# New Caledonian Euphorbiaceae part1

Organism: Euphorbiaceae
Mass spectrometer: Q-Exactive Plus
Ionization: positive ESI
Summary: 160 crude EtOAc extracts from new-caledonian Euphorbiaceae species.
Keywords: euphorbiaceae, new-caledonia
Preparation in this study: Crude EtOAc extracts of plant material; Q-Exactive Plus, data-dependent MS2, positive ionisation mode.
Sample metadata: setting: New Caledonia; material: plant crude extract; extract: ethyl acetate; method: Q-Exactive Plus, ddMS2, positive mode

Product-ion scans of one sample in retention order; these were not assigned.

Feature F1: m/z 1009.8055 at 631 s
Product m/z | RelativeIntensity
:--- | :---
1009.8054 | 100
727.5491 | 64
728.5526 | 16
671.5225 | 14
689.5341 | 8
477.3562 | 7
672.5259 | 3
683.5618 | 3
797.6282 | 2
699.5553 | 2
690.5375 | 2
81.0693 | 1
95.0847 | 1
478.3600 | 1
729.5654 | 1

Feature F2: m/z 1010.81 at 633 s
Product m/z | RelativeIntensity
:--- | :---
1010.8099 | 100
727.5498 | 62
728.5533 | 45
671.5236 | 14
672.5285 | 11
477.3557 | 10
689.5350 | 9
729.5588 | 8
690.5375 | 6
478.3582 | 4
699.5555 | 3
797.6271 | 2
683.5584 | 2
95.0848 | 2
798.6351 | 2
81.0693 | 2
684.5632 | 2
365.2651 | 1
109.1005 | 1
700.5583 | 1
673.5323 | 1

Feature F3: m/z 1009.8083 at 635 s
Product m/z | RelativeIntensity
:--- | :---
1009.8066 | 100
727.5500 | 67
728.5532 | 16
671.5235 | 15
689.5350 | 9
477.3559 | 8
683.5571 | 3
672.5287 | 3
797.6282 | 3
699.5565 | 3
690.5397 | 2
729.5621 | 1
81.0696 | 1
95.0850 | 1
478.3582 | 1
365.1927 | 1
798.6311 | 1
109.1003 | 1
365.2653 | 1
700.5623 | 1
459.3430 | 1

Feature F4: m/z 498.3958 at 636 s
Product m/z | RelativeIntensity
:--- | :---
204.1765 | 100
498.4000 | 50
480.3875 | 39
466.3721 | 32
272.2397 | 27
81.0711 | 24
121.1024 | 23
69.0711 | 18
274.2189 | 17
190.1607 | 16
95.0868 | 15
107.0869 | 15
93.0712 | 12
109.1026 | 12
205.1799 | 11
108.0821 | 11
133.1026 | 10
481.3908 | 10
398.3096 | 10
110.0977 | 10
119.0867 | 9
135.1179 | 8
150.1288 | 8
147.1183 | 8
105.0711 | 7
165.1528 | 7
84.0821 | 6
467.3768 | 6
58.0664 | 6
159.1189 | 6
122.0979 | 6
145.1029 | 6
149.1342 | 6
123.1182 | 6
124.1137 | 5
161.1342 | 5

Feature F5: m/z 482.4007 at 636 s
Product m/z | RelativeIntensity
:--- | :---
81.0711 | 100
69.0711 | 55
482.4034 | 43
95.0868 | 43
107.0867 | 34
109.1024 | 34
124.0768 | 32
121.1024 | 23
93.0710 | 22
94.0663 | 20
135.1180 | 19
110.0612 | 16
96.0820 | 14
133.1028 | 13
123.1182 | 13
148.1135 | 13
105.0710 | 12
464.3915 | 11
67.0554 | 11
108.0821 | 11
147.1180 | 11
137.1340 | 11
83.0504 | 10
79.0554 | 9
149.1337 | 8
119.0868 | 8
138.0931 | 8
55.0555 | 7
150.1294 | 6
83.0869 | 6
159.1189 | 6
175.1508 | 6
124.1135 | 6
82.0666 | 5
161.1346 | 5
122.0979 | 5

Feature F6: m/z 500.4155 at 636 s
Product m/z | RelativeIntensity
:--- | :---
150.1286 | 100
204.1758 | 58
108.0819 | 46
81.0708 | 35
133.1021 | 35
500.4132 | 34
69.0710 | 33
107.0865 | 24
482.4035 | 23
93.0707 | 22
109.1020 | 21
105.0707 | 20
205.1793 | 19
95.0865 | 19
424.3593 | 19
468.3847 | 18
121.1021 | 18
122.0974 | 15
272.2387 | 14
135.1177 | 14
147.1177 | 13
481.3889 | 12
165.1516 | 12
119.0863 | 12
124.1129 | 10
366.3182 | 10
110.0974 | 9
58.0664 | 9
94.0662 | 9
84.0817 | 9
123.1179 | 9
149.1336 | 8
452.3915 | 8
159.1174 | 8
145.1021 | 8
164.1446 | 8

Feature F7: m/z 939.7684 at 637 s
Product m/z | RelativeIntensity
:--- | :---
365.2683 | 100
683.5254 | 43
659.5263 | 32
95.0865 | 25
939.7683 | 20
81.0709 | 20
67.0552 | 14
337.2374 | 13
109.1021 | 12
657.5091 | 11
366.2719 | 10
71.0865 | 9
684.5294 | 9
83.0865 | 9
660.5292 | 8
405.2996 | 7
69.0709 | 7
93.0708 | 6
123.1178 | 6
85.1022 | 5
121.1020 | 5
107.0864 | 5
97.1022 | 5
135.1177 | 4
347.2587 | 4
79.0551 | 4
133.1019 | 4
137.1334 | 3
658.5115 | 3
149.1337 | 3
113.0968 | 3
575.5064 | 3
147.1179 | 2
99.0815 | 2
161.1332 | 2
313.2763 | 2

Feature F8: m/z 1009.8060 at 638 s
Product m/z | RelativeIntensity
:--- | :---
1009.8062 | 100
727.5494 | 66
728.5525 | 17
671.5228 | 15
689.5340 | 10
477.3559 | 8
672.5261 | 3
797.6266 | 3
683.5598 | 3
699.5544 | 2
690.5377 | 2
95.0848 | 1
81.0694 | 1
109.1004 | 1
478.3571 | 1
798.6284 | 1
365.2657 | 1
365.1936 | 1
729.5532 | 1

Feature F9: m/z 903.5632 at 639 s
Product m/z | RelativeIntensity
:--- | :---
547.2341 | 100
607.2559 | 61
503.2449 | 56
548.2383 | 29
531.2404 | 24
579.2605 | 23
501.2281 | 21
519.2397 | 20
549.2517 | 19
575.2291 | 15
625.2952 | 15
608.2588 | 14
521.2620 | 12
565.2391 | 12
504.2508 | 11
502.2373 | 9
532.2435 | 9
69.0705 | 8
491.1993 | 8
520.2460 | 8
475.2055 | 8
534.2203 | 8
537.2526 | 7
591.2611 | 7
559.2346 | 7
515.2469 | 6
825.5223 | 6
529.2216 | 5
485.2327 | 5
477.2263 | 5
824.5070 | 5
492.2499 | 5
97.1015 | 5
576.2318 | 5
592.2593 | 5
566.2503 | 5

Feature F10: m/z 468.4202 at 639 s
Product m/z | RelativeIntensity
:--- | :---
81.0704 | 100
84.0813 | 73
69.0705 | 72
95.0859 | 67
107.0859 | 37
109.1014 | 32
135.1167 | 31
93.0703 | 29
468.4188 | 26
121.1011 | 24
123.1169 | 22
67.0548 | 20
83.0862 | 16
133.1011 | 15
147.1169 | 14
149.1326 | 14
137.1323 | 14
60.0450 | 12
55.0550 | 11
105.0703 | 11
119.0857 | 11
450.4105 | 10
110.0967 | 10
96.0813 | 9
108.0811 | 9
161.1330 | 9
152.1436 | 9
159.1174 | 9
58.0294 | 8
79.0548 | 8
163.1486 | 8
126.0915 | 8
112.0758 | 8
65.9376 | 8
72.0814 | 5
58.0658 | 5

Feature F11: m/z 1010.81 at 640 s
Product m/z | RelativeIntensity
:--- | :---
1010.8077 | 100
727.5482 | 65
728.5518 | 46
671.5226 | 14
672.5261 | 10
689.5326 | 9
477.3559 | 8
729.5554 | 8
690.5363 | 5
683.5578 | 3
699.5501 | 3
797.6261 | 3
478.3611 | 3
365.2677 | 3
95.0861 | 2
684.5655 | 2
81.0706 | 2
700.5566 | 1
798.6323 | 1
673.5280 | 1
109.1016 | 1
459.3456 | 1

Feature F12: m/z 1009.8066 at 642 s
Product m/z | RelativeIntensity
:--- | :---
1009.8044 | 100
727.5479 | 69
728.5522 | 17
671.5225 | 16
689.5329 | 9
477.3545 | 7
672.5219 | 3
797.6199 | 3
683.5586 | 2
699.5492 | 2
95.0845 | 2
690.5375 | 2
81.0689 | 2
729.5623 | 1
478.3547 | 1
109.1001 | 1
347.2546 | 1

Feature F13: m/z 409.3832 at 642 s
Product m/z | RelativeIntensity
:--- | :---
95.0859 | 100
109.1015 | 89
149.1324 | 54
123.1169 | 48
137.1324 | 43
163.1479 | 41
135.1167 | 38
121.1013 | 38
81.0704 | 37
107.0859 | 24
161.1325 | 18
191.1796 | 18
111.1170 | 17
69.0704 | 16
147.1168 | 14
175.1481 | 12
177.1636 | 12
271.2407 | 12
83.0862 | 11
93.0705 | 11
203.1805 | 10
133.1017 | 9
97.1017 | 9
189.1644 | 9
119.0861 | 8
219.2114 | 8
257.2276 | 7
67.0550 | 7
259.2426 | 7
217.1941 | 7
205.1953 | 6
409.3817 | 4
57.0706 | 4
55.0550 | 4
173.1325 | 4
105.0705 | 4

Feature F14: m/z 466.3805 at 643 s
Product m/z | RelativeIntensity
:--- | :---
200.0832 | 100
201.0905 | 38
187.0754 | 25
451.3574 | 6
57.0705 | 6
71.0862 | 4
185.0960 | 4
199.0757 | 4
241.1221 | 4
95.0860 | 3
109.1013 | 3
227.1063 | 3
81.0704 | 3
171.0802 | 3
197.0965 | 3
157.0648 | 3
202.0953 | 3
213.0909 | 3
223.1116 | 3
185.0592 | 3
85.1016 | 3
69.0705 | 2
188.0791 | 2
83.0859 | 2
123.1169 | 2
211.1122 | 2
237.1273 | 2
108.0811 | 1
107.0861 | 1
93.0702 | 1
172.0878 | 1
225.1271 | 1
452.3605 | 1

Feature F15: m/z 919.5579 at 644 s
Product m/z | RelativeIntensity
:--- | :---
531.2390 | 100
559.2333 | 53
591.2598 | 46
515.2442 | 31
485.2331 | 22
532.2423 | 22
503.2450 | 21
476.2592 | 17
513.2296 | 16
504.2497 | 15
560.2380 | 13
659.2846 | 11
592.2621 | 11
599.2659 | 9
541.2215 | 9
477.2680 | 7
460.2228 | 6
516.2494 | 6
459.2173 | 6
514.2380 | 5
627.2578 | 4
475.2100 | 4
486.2298 | 3
518.2278 | 3
563.2650 | 3
545.2540 | 3
519.2346 | 3
81.0701 | 3
549.2488 | 2
311.2931 | 2
660.2881 | 2
535.2310 | 2
492.2498 | 2
547.2333 | 1
538.2612 | 1
95.0860 | 1

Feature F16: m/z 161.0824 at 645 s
Product m/z | RelativeIntensity
:--- | :---
161.0823 | 100
120.0559 | 68
121.0638 | 67
93.0452 | 26
79.0297 | 23
134.0715 | 18
80.0375 | 17
68.0502 | 17
105.0701 | 12
119.0607 | 8
119.0859 | 8
138.0662 | 6
95.0609 | 6
96.0447 | 5
54.0345 | 5
107.0607 | 4
135.0663 | 3
133.0635 | 3
133.1010 | 2
159.0667 | 2
81.0451 | 2
105.0452 | 2
67.0296 | 2
137.0587 | 2
66.0344 | 2
93.0703 | 2
132.0558 | 2
92.0498 | 2
145.0655 | 2
69.0453 | 2
81.0703 | 1
122.0668 | 1

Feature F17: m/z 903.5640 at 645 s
Product m/z | RelativeIntensity
:--- | :---
460.2253 | 100
492.2522 | 69
519.2387 | 69
825.5308 | 36
505.2201 | 34
461.2306 | 33
520.2454 | 28
459.2169 | 26
635.2854 | 25
531.2380 | 22
533.2558 | 21
547.2428 | 21
593.2772 | 18
493.2574 | 17
473.2337 | 15
606.2867 | 13
826.5321 | 13
575.2510 | 12
515.2448 | 11
607.2577 | 10
503.2464 | 10
591.2629 | 9
548.2706 | 9
559.2352 | 7
565.2324 | 7
521.2574 | 7
703.3496 | 7
501.2255 | 6
636.2907 | 6
532.2445 | 6
487.2498 | 6
474.2387 | 6
485.2327 | 5
625.2914 | 5
489.2283 | 5
506.2293 | 5

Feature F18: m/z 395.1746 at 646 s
Product m/z | RelativeIntensity
:--- | :---
98.0966 | 100
311.1165 | 48
203.1062 | 35
182.1537 | 17
64.0079 | 10
312.1182 | 7
165.0905 | 4
99.1000 | 3
159.1166 | 3
95.0857 | 3
57.0705 | 3
81.0702 | 3
85.0652 | 3
119.0859 | 2
96.0810 | 2
69.0704 | 2
109.1014 | 2
93.0703 | 2
294.0885 | 1
147.1167 | 1
395.1734 | 1
107.0859 | 1
145.1004 | 1
83.0858 | 1
161.1327 | 1
157.1006 | 1
105.0699 | 1
293.1054 | 1
121.1011 | 1

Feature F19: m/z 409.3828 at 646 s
Product m/z | RelativeIntensity
:--- | :---
109.1013 | 100
95.0858 | 96
137.1325 | 49
135.1167 | 42
81.0702 | 42
123.1169 | 41
149.1317 | 39
107.0857 | 35
121.1010 | 34
163.1478 | 23
161.1318 | 19
69.0704 | 18
175.1481 | 11
147.1166 | 11
111.1167 | 11
83.0859 | 9
93.0700 | 9
205.1946 | 9
271.2411 | 8
203.1786 | 8
201.1623 | 8
67.0546 | 7
133.1010 | 7
119.0848 | 7
189.1634 | 6
187.1481 | 6
177.1620 | 6
191.1786 | 5
219.2112 | 5
156.0665 | 5
96.0892 | 5
178.7934 | 5
93.9223 | 5
217.1941 | 5
379.0807 | 5

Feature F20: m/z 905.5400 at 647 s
Product m/z | RelativeIntensity
:--- | :---
540.2365 | 100
505.2231 | 69
539.2292 | 55
567.2234 | 39
523.2343 | 32
506.2258 | 23
549.2113 | 22
461.2293 | 18
541.2399 | 18
460.2255 | 17
609.2345 | 15
568.2253 | 12
520.2408 | 12
493.2589 | 10
69.0705 | 10
496.2472 | 9
467.2075 | 9
468.2137 | 9
495.2417 | 8
524.2405 | 8
583.2530 | 8
550.2192 | 8
492.2480 | 7
581.2374 | 7
479.2411 | 7
521.2423 | 7
826.5334 | 7
519.2377 | 7
532.2396 | 6
533.2457 | 6
534.2576 | 5
838.6316 | 5
462.2298 | 5
390.1809 | 5
244.1340 | 5
83.0857 | 5

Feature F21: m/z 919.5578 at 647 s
Product m/z | RelativeIntensity
:--- | :---
531.2388 | 100
591.2598 | 52
559.2336 | 49
503.2444 | 32
515.2432 | 25
532.2420 | 22
476.2584 | 22
485.2324 | 18
504.2504 | 17
513.2278 | 13
592.2639 | 11
659.2853 | 11
560.2369 | 11
541.2214 | 10
477.2660 | 8
627.2570 | 8
599.2645 | 7
501.2249 | 6
459.2195 | 6
465.2281 | 6
460.2238 | 5
519.2364 | 5
514.2310 | 4
545.2529 | 4
486.2309 | 4
81.0702 | 4
518.2292 | 4
473.2320 | 4
95.0857 | 4
538.2546 | 3
499.2090 | 2
573.2449 | 2
505.2521 | 2
537.2477 | 2
516.2442 | 2
832.5374 | 2

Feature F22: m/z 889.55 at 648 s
Product m/z | RelativeIntensity
:--- | :---
533.2170 | 100
561.2133 | 23
593.2441 | 20
534.2128 | 17
517.2224 | 16
505.2241 | 15
551.2272 | 13
487.2117 | 13
532.2435 | 11
592.2660 | 9
611.2488 | 8
460.2210 | 8
594.2597 | 7
69.0705 | 6
520.2451 | 6
459.2191 | 6
531.2399 | 6
506.2282 | 5
543.2018 | 5
515.2064 | 5
562.2121 | 5
489.2309 | 5
523.2352 | 4
552.2372 | 4
519.2425 | 4
477.1834 | 4
488.2207 | 3
97.1016 | 3
550.2449 | 3
518.2248 | 3
461.1966 | 3
83.0858 | 3
461.2286 | 3
504.2181 | 2
610.2511 | 2
521.2401 | 2

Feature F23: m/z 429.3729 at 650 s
Product m/z | RelativeIntensity
:--- | :---
165.0910 | 100
57.0706 | 19
205.1222 | 13
311.2953 | 13
163.1118 | 13
71.0861 | 13
177.0910 | 13
191.1064 | 12
95.0859 | 9
149.0957 | 8
164.0833 | 7
85.1017 | 7
81.0702 | 7
69.0704 | 7
166.0950 | 6
109.1014 | 6
175.1118 | 6
83.0860 | 5
219.1383 | 3
187.1118 | 2
233.1533 | 2
137.0955 | 2
179.1062 | 2
121.1009 | 2
97.1013 | 2
159.1166 | 2
201.1281 | 2
173.0965 | 2
189.1287 | 1
55.0551 | 1
145.1013 | 1
135.1176 | 1
151.9100 | 1
427.0501 | 1
173.9429 | 1
203.1057 | 1

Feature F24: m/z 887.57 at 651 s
Product m/z | RelativeIntensity
:--- | :---
592.2682 | 100
531.2396 | 97
533.2570 | 77
519.2404 | 59
459.2179 | 58
591.2604 | 51
549.2529 | 34
460.2229 | 34
532.2455 | 33
593.2742 | 32
520.2453 | 26
492.2508 | 22
609.2725 | 16
534.2585 | 16
505.2226 | 14
503.2478 | 11
577.2439 | 11
461.2348 | 11
560.2422 | 10
548.2401 | 8
491.2420 | 8
550.2493 | 7
69.0706 | 7
516.2507 | 7
608.2636 | 6
559.2350 | 5
81.0705 | 5
488.2567 | 5
473.2350 | 5
487.2057 | 4
521.2582 | 3
517.2197 | 3
578.2444 | 3
535.2290 | 3
515.2419 | 3
74.0969 | 3

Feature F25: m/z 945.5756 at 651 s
Product m/z | RelativeIntensity
:--- | :---
607.2555 | 100
565.2452 | 23
608.2594 | 22
547.2350 | 20
625.2654 | 16
519.2407 | 16
575.2309 | 12
566.2512 | 7
537.2518 | 6
475.2113 | 5
520.2480 | 5
531.2453 | 5
626.2615 | 4
69.0704 | 4
564.2349 | 4
491.2052 | 4
548.2353 | 4
624.2559 | 4
529.2208 | 4
503.2408 | 3
502.1985 | 3
579.2253 | 3
501.2270 | 3
557.2117 | 2
95.0858 | 2
518.2346 | 2
623.2460 | 2
81.0704 | 1
83.0858 | 1
576.2195 | 1
517.2260 | 1
533.2210 | 1
580.2249 | 1
551.2277 | 1

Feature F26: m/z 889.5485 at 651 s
Product m/z | RelativeIntensity
:--- | :---
533.2177 | 100
534.2185 | 23
561.2126 | 22
593.2385 | 19
517.2229 | 16
505.2227 | 16
487.2123 | 14
551.2283 | 9
611.2500 | 6
69.0704 | 5
562.2153 | 5
523.2365 | 5
594.2407 | 5
506.2293 | 5
543.2018 | 5
477.1836 | 4
532.2444 | 4
552.2345 | 4
515.2081 | 4
460.2215 | 4
489.2334 | 4
518.2280 | 3
83.0859 | 3
461.1905 | 3
459.2194 | 3
592.2643 | 3
550.2194 | 3
504.2120 | 3
579.2231 | 2
97.1016 | 2
488.2124 | 2
71.0862 | 2
520.2430 | 2
538.2213 | 2
516.2095 | 2
462.2030 | 1

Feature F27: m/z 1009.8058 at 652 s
Product m/z | RelativeIntensity
:--- | :---
1009.8035 | 100
727.5478 | 56
671.5214 | 16
728.5516 | 15
689.5289 | 7
672.5301 | 3
690.5351 | 2
95.0861 | 2
699.5517 | 1
311.2961 | 1
683.5526 | 1
81.0704 | 1
109.1018 | 1
729.5594 | 1
771.7485 | 1
921.5023 | 1
365.1900 | 1
334.2435 | 1
671.6354 | 1
411.7897 | 1

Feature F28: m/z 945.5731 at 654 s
Product m/z | RelativeIntensity
:--- | :---
607.2550 | 100
565.2438 | 25
608.2573 | 21
625.2636 | 19
519.2386 | 18
547.2333 | 17
575.2274 | 13
531.2383 | 8
566.2478 | 6
626.2667 | 5
537.2524 | 5
475.2115 | 4
503.2404 | 4
548.2363 | 4
564.2351 | 4
520.2409 | 3
491.2072 | 3
518.2296 | 3
501.2253 | 3
530.2289 | 3
617.2328 | 3
624.2533 | 3
502.1980 | 3
623.2482 | 3
885.5452 | 1
576.2330 | 1
529.2239 | 1
538.2527 | 1
579.2559 | 1
557.2181 | 1
649.2640 | 1
606.2419 | 1
69.0705 | 1
561.2486 | 1
95.0858 | 1
517.2161 | 1

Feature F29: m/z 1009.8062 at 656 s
Product m/z | RelativeIntensity
:--- | :---
1009.8039 | 100
727.5480 | 70
728.5514 | 20
671.5226 | 15
689.5319 | 9
672.5292 | 3
477.3569 | 3
683.5625 | 3
699.5490 | 3
95.0862 | 2
690.5372 | 2
81.0706 | 2
109.1012 | 1
311.2963 | 1
121.1019 | 1

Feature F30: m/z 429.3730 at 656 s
Product m/z | RelativeIntensity
:--- | :---
165.0910 | 100
57.0706 | 18
311.2948 | 17
163.1118 | 15
205.1225 | 13
177.0907 | 13
191.1069 | 13
71.0862 | 12
164.0831 | 11
149.0958 | 10
95.0860 | 6
81.0703 | 6
166.0941 | 6
175.1116 | 6
109.1015 | 5
85.1016 | 5
83.0859 | 4
137.0962 | 4
97.1017 | 4
69.0704 | 4
159.1164 | 3
187.1114 | 2
219.1376 | 2
203.1061 | 2
67.0548 | 2
173.1326 | 2
177.1278 | 2
247.1690 | 2
179.1066 | 1
121.1012 | 1
201.1269 | 1
139.0755 | 1
233.1534 | 1
93.0705 | 1
173.0962 | 1
163.0755 | 1

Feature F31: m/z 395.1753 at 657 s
Product m/z | RelativeIntensity
:--- | :---
98.0968 | 100
311.1171 | 54
203.1067 | 32
182.1539 | 17
81.0705 | 5
57.0706 | 5
312.1201 | 4
99.1002 | 4
96.0812 | 4
109.1012 | 4
165.0909 | 3
69.0704 | 3
85.0654 | 2
159.1171 | 2
95.0859 | 2
107.0861 | 2
395.1733 | 2
185.1333 | 2
147.1166 | 2
121.1011 | 2
93.0701 | 2
133.1014 | 1
173.1321 | 1
183.1575 | 1
123.1171 | 1
135.1169 | 1
187.1498 | 1
161.1320 | 1
67.0547 | 1
145.1012 | 1

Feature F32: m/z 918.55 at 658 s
Product m/z | RelativeIntensity
:--- | :---
552.2367 | 100
517.2244 | 81
553.2409 | 48
518.2279 | 47
551.2293 | 40
535.2345 | 36
561.2140 | 32
579.2249 | 26
536.2380 | 22
562.2184 | 21
580.2300 | 17
621.2346 | 15
479.2062 | 14
480.2112 | 13
507.2418 | 13
508.2476 | 12
69.0706 | 12
491.2467 | 10
593.2393 | 9
524.2440 | 9
622.2416 | 9
537.2202 | 6
554.2432 | 6
519.2166 | 6
595.2561 | 6
83.0863 | 5
620.2255 | 5
489.2340 | 5
611.2520 | 5
563.2228 | 5
465.1936 | 5
463.2535 | 5
516.2181 | 5
534.2245 | 5
594.2454 | 5
525.2462 | 5

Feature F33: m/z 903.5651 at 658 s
Product m/z | RelativeIntensity
:--- | :---
547.2332 | 100
607.2547 | 60
575.2257 | 57
625.2652 | 38
529.2234 | 30
519.2394 | 26
548.2370 | 24
501.2289 | 20
565.2448 | 19
589.2443 | 18
531.2399 | 16
473.2339 | 13
608.2582 | 13
576.2278 | 12
515.2495 | 11
825.5292 | 10
606.2459 | 10
502.2044 | 9
520.2460 | 9
513.2292 | 9
503.2060 | 8
530.2258 | 8
626.2690 | 8
535.2321 | 7
561.2488 | 7
566.2503 | 7
503.2443 | 7
459.2174 | 7
474.2436 | 7
69.0704 | 7
537.2529 | 6
557.2178 | 6
492.2619 | 6
485.2309 | 6
446.2474 | 6
533.2206 | 5

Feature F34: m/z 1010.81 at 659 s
Product m/z | RelativeIntensity
:--- | :---
1010.8073 | 100
727.5477 | 80
728.5514 | 66
671.5222 | 18
672.5251 | 11
689.5334 | 11
729.5563 | 10
690.5342 | 6
477.3581 | 3
95.0862 | 3
81.0706 | 3
683.5593 | 3
699.5519 | 3
478.3612 | 1
365.2688 | 1
684.5653 | 1
700.5538 | 1
109.1019 | 1
83.0859 | 1

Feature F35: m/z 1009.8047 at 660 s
Product m/z | RelativeIntensity
:--- | :---
1009.8040 | 100
727.5480 | 87
728.5515 | 25
671.5218 | 16
689.5329 | 10
672.5238 | 4
477.3547 | 4
683.5594 | 3
699.5530 | 3
95.0845 | 2
690.5311 | 2
81.0691 | 2
797.6219 | 2
729.5660 | 1
365.2653 | 1

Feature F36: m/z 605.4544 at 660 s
Product m/z | RelativeIntensity
:--- | :---
339.1586 | 100
340.1622 | 39
175.0752 | 26
605.4473 | 20
338.1503 | 18
203.1060 | 13
165.0910 | 13
176.0822 | 8
217.1220 | 5
164.0831 | 5
215.1067 | 4
341.1659 | 4
189.0912 | 3
204.1111 | 3
306.1242 | 2
545.2183 | 2
428.3665 | 2
307.1280 | 2
81.0703 | 2
95.0858 | 2
499.2132 | 2
440.3695 | 2
57.0705 | 2
69.0705 | 2
174.0683 | 2
216.1144 | 1
177.0896 | 1
337.1411 | 1
429.3661 | 1
166.0945 | 1
446.3543 | 1
232.1413 | 1
135.9656 | 1
205.1222 | 1
93.0704 | 1
228.8746 | 1

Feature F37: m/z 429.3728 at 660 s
Product m/z | RelativeIntensity
:--- | :---
165.0910 | 100
57.0706 | 16
205.1223 | 14
163.1116 | 14
191.1065 | 13
311.2939 | 13
71.0861 | 12
177.0912 | 11
149.0959 | 9
164.0832 | 9
81.0704 | 8
85.1014 | 7
166.0946 | 6
95.0859 | 6
175.1120 | 6
109.1015 | 5
69.0705 | 5
219.1376 | 4
83.0861 | 3
203.1059 | 3
187.1112 | 2
173.1325 | 2
201.1280 | 2
411.2729 | 2
159.1171 | 2
139.0757 | 2
97.1017 | 2
93.0702 | 2
179.1075 | 1
233.1542 | 1
204.1107 | 1
123.1173 | 1
107.0856 | 1
55.0549 | 1
173.0968 | 1
91.0581 | 1

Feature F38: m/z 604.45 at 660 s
Product m/z | RelativeIntensity
:--- | :---
339.1589 | 100
175.0752 | 22
338.1510 | 15
165.0906 | 13
203.1063 | 11
340.1614 | 11
176.0831 | 7
164.0836 | 6
189.0912 | 5
306.1251 | 5
428.3643 | 4
337.1432 | 4
217.1221 | 3
604.4431 | 3
81.0702 | 3
109.1013 | 2
174.0674 | 2
177.0913 | 2
95.0861 | 2
545.2183 | 1
204.1131 | 1
83.0861 | 1
323.1273 | 1
325.1395 | 1
97.1018 | 1
311.1643 | 1
230.0876 | 1
